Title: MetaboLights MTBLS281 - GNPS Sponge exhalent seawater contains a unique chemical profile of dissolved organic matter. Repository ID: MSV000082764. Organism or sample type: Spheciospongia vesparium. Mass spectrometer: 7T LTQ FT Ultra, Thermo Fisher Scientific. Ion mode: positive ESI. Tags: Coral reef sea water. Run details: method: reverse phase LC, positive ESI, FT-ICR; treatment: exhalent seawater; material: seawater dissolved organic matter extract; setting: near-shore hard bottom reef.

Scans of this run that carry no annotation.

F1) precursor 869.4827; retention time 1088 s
Peak m/z;norm. int.
851.285;100
664.273;28
851.867;16
673.386;12
841.373;11
708.458;11
834.385;11
655.162;10
468.221;10
472.219;9
833.396;9
275.002;6
620.979;5
636.290;5
595.525;5
444.297;5
381.417;4
522.442;4
409.179;4
691.487;4
647.291;4
646.359;4
816.292;4
454.219;4
267.187;4
536.939;3
293.218;3
744.590;3

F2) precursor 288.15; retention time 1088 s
Peak m/z;norm. int.
270.097;100
271.022;55
242.085;32
114.064;20
246.182;19
243.046;19
269.216;18
256.057;13
228.075;13
243.930;11
112.974;11
214.061;10
245.121;10
260.250;10
253.141;10
213.189;8
273.207;8
229.083;7
174.157;7
227.091;7
215.273;7
141.816;6
216.151;5
190.952;5
210.263;5
183.906;5
272.030;5
99.100;4

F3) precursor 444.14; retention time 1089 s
Peak m/z;norm. int.
398.940;100
425.136;31
426.169;27
381.007;20
427.245;8
398.258;7
379.974;7
407.278;7
316.136;6
397.238;6
339.152;5
408.158;4
317.330;4
343.223;4
416.309;4
363.114;3
379.162;3

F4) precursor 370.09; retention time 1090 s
Peak m/z;norm. int.
138.908;100
352.165;55
351.186;45
352.709;21
353.214;20
333.274;13
283.131;12
324.252;11
334.174;10
325.186;9
322.929;9
341.154;5
327.113;4
269.074;4
273.140;3

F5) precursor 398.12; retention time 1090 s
Peak m/z;norm. int.
380.065;100
139.030;50
379.231;17
353.176;11
334.872;10
362.197;7
381.161;6
270.166;4
362.969;4
252.189;4
352.112;3

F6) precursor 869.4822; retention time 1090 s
Peak m/z;norm. int.
852.421;100
851.494;76
834.075;21
673.352;14
655.936;12
833.240;12
399.185;10
318.322;9
834.615;8
842.760;7
632.189;7
469.559;7
603.385;7
594.072;7
473.196;7
539.183;7
594.830;6
636.583;6
451.133;6
853.391;6
605.183;5
485.903;5
258.265;5
676.899;5
692.313;5
468.225;5
646.393;4
674.567;4

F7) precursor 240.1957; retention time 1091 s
Peak m/z;norm. int.
130.068;100
128.105;25
223.080;14
222.073;9
187.049;3

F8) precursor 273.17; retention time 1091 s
Peak m/z;norm. int.
127.011;100
255.155;60
227.070;15
128.945;11
108.970;9
245.148;7
237.179;6
231.165;5
213.236;5
215.133;4
111.002;4
229.012;3

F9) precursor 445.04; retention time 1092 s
Peak m/z;norm. int.
427.047;100
398.952;35
426.228;32
299.103;13
381.045;11
217.100;10
409.204;10
357.072;10
317.974;9
399.930;7
317.143;6
382.857;6
416.981;4
255.714;4
398.204;4
408.159;4
361.103;4
401.181;4
281.098;4
330.803;3
385.024;3
416.082;3

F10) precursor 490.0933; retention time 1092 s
Peak m/z;norm. int.
444.868;100
471.134;51
429.234;27
426.961;26
472.055;25
472.977;15
453.254;12
454.284;6
443.236;6
455.181;6
389.233;5
430.256;5
447.026;5
426.262;4
371.357;4
411.153;3
407.088;3

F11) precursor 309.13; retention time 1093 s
Peak m/z;norm. int.
291.097;100
273.119;22
290.194;20
263.111;12
281.220;9
197.022;8
249.231;8
181.007;7
251.240;6
262.056;5
235.063;5
223.046;4
245.097;4
233.182;4
247.234;3
264.081;3
229.171;3
279.778;3

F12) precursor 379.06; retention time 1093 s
Peak m/z;norm. int.
361.087;100
251.068;56
246.067;34
360.305;31
343.133;18
201.061;18
252.136;13
333.138;12
159.021;11
315.147;10
161.085;10
233.191;9
342.228;8
189.205;7
235.214;7
203.070;6
234.058;6
332.184;6
317.128;6
328.954;5
202.228;5
319.304;5
145.009;4
238.966;4
279.232;4
191.120;4
288.932;4
316.266;4

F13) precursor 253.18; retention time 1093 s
Peak m/z;norm. int.
235.063;100
207.106;15
217.084;10
193.074;9
142.918;7
189.061;7
211.045;5
125.036;5
197.056;5
134.952;4
225.202;4
203.150;4
183.029;4
107.000;4
175.143;3
176.978;3
209.090;3
195.105;3

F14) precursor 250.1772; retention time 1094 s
Peak m/z;norm. int.
231.970;100
233.198;41
231.053;14
204.109;13
208.164;12
206.208;11
222.173;11
194.134;9
205.180;7
190.046;6
235.187;5
137.130;5
190.994;4
175.972;4
187.964;4
203.143;4
214.126;4
186.060;3

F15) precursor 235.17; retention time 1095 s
Peak m/z;norm. int.
217.088;100
179.085;23
189.013;19
175.169;14
193.029;14
125.057;13
177.139;10
207.115;10
198.926;9
191.026;6
161.015;5
151.145;5
173.069;5
218.100;5
147.124;4
133.022;4
163.190;3
165.131;3
123.119;3
149.146;3

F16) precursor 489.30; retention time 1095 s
Peak m/z;norm. int.
489.301;100
471.134;50
429.266;37
453.132;14
430.255;11
443.189;9
470.331;8
262.172;8
371.190;7
425.145;6
444.890;5
361.110;5
415.207;5
397.144;5
250.247;4
472.223;4
362.055;4
431.166;3
427.064;2
454.238;2
235.159;2
355.132;2
444.377;2
434.822;2
369.303;2
213.196;2
376.120;2

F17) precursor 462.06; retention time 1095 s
Peak m/z;norm. int.
444.970;100
443.160;88
444.205;54
426.214;17
425.270;15
234.108;12
416.071;9
399.141;9
417.170;8
427.068;7
333.244;7
415.097;7
401.214;6
334.156;6
403.383;5
335.160;5
379.059;5
453.225;5
418.104;4
315.145;4
419.083;3
283.270;3
289.185;3
356.947;3

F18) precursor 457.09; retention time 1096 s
Peak m/z;norm. int.
439.022;100
329.116;42
311.068;31
438.177;24
421.043;20
293.090;19
315.030;16
411.043;16
330.117;11
275.167;7
393.243;7
397.262;6
283.127;6
420.088;6
413.019;5
265.110;5
440.101;5
183.018;4
395.118;4
394.033;3

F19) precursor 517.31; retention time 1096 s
Peak m/z;norm. int.
499.111;100
481.108;34
215.190;23
251.211;20
389.293;14
233.214;13
471.207;11
463.351;11
500.258;10
269.189;9
203.059;9
472.784;9
485.025;9
357.245;8
390.272;7
453.123;7
305.026;7
457.006;6
195.225;6
441.089;5
482.121;5
455.177;5
147.132;5
473.474;4
187.093;4
213.101;4
459.254;4
443.405;3

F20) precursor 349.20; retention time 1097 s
Peak m/z;norm. int.
331.018;100
313.122;14
303.138;13
285.223;6
289.064;6
267.097;5
277.060;4
275.135;4
304.061;4
317.174;4
287.047;4
175.214;3
257.020;3

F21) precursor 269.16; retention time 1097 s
Peak m/z;norm. int.
251.089;100
201.062;16
233.126;14
149.027;12
121.996;10
205.118;9
223.084;9
219.203;8
241.115;7
199.129;6
175.163;6
109.132;6
269.159;6
147.036;6
211.030;6
105.064;5
129.020;5
207.038;5
193.171;5
120.978;5
163.194;5
252.128;5
213.155;5
209.058;5
133.044;5
158.944;4
227.132;4
107.093;4

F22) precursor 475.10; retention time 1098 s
Peak m/z;norm. int.
457.188;100
456.169;48
439.193;18
428.877;17
411.067;11
438.244;9
431.141;9
430.234;9
347.186;8
412.139;7
413.058;7
311.050;5
429.468;5
427.996;4
458.106;4
386.973;4
348.228;4
415.068;4
346.243;4
414.394;4
329.138;4
357.216;4
417.185;4
425.035;4
332.998;4
421.145;3
393.187;3
349.245;3

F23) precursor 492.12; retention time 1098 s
Peak m/z;norm. int.
474.127;100
473.213;53
337.084;38
475.123;31
456.207;28
447.154;27
446.348;27
431.382;25
455.310;20
411.226;17
429.243;17
457.135;15
428.518;14
448.249;14
430.274;12
337.860;9
432.333;9
363.988;9
365.176;8
346.155;8
433.299;8
347.032;7
367.197;5
419.024;5
361.168;5
387.379;5
309.246;5
465.234;4

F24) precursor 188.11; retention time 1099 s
Peak m/z;norm. int.
131.929;100
170.081;28
128.077;17
125.982;17
146.026;14
160.120;9
141.975;9
89.898;7
173.041;6
86.029;5
159.183;4
103.951;3
145.132;3

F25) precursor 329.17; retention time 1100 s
Peak m/z;norm. int.
311.088;100
293.194;19
283.090;17
301.164;11
269.111;9
285.248;7
284.134;6
202.150;6
312.026;6
267.208;5
297.029;4
187.098;3
265.074;3
241.105;3
216.987;3
287.210;3

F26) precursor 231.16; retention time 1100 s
Peak m/z;norm. int.
213.032;100
189.063;21
203.114;15
174.969;10
185.082;8
187.178;8
173.102;5
214.024;5
171.003;4
161.098;4

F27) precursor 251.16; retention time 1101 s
Peak m/z;norm. int.
233.001;100
205.053;29
201.093;10
187.102;9
191.116;6
214.995;5
223.063;3

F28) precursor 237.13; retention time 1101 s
Peak m/z;norm. int.
176.975;100
219.099;76
191.017;42
186.103;17
165.013;7
209.065;6
148.976;5
201.140;4
162.999;3

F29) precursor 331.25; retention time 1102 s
Peak m/z;norm. int.
313.039;100
295.223;67
285.112;10
271.089;5
277.288;4

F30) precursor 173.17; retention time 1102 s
Peak m/z;norm. int.
131.069;100
131.871;63
155.003;24
116.992;22
116.004;21
144.941;19
130.045;19
158.105;6
59.964;3
113.844;3
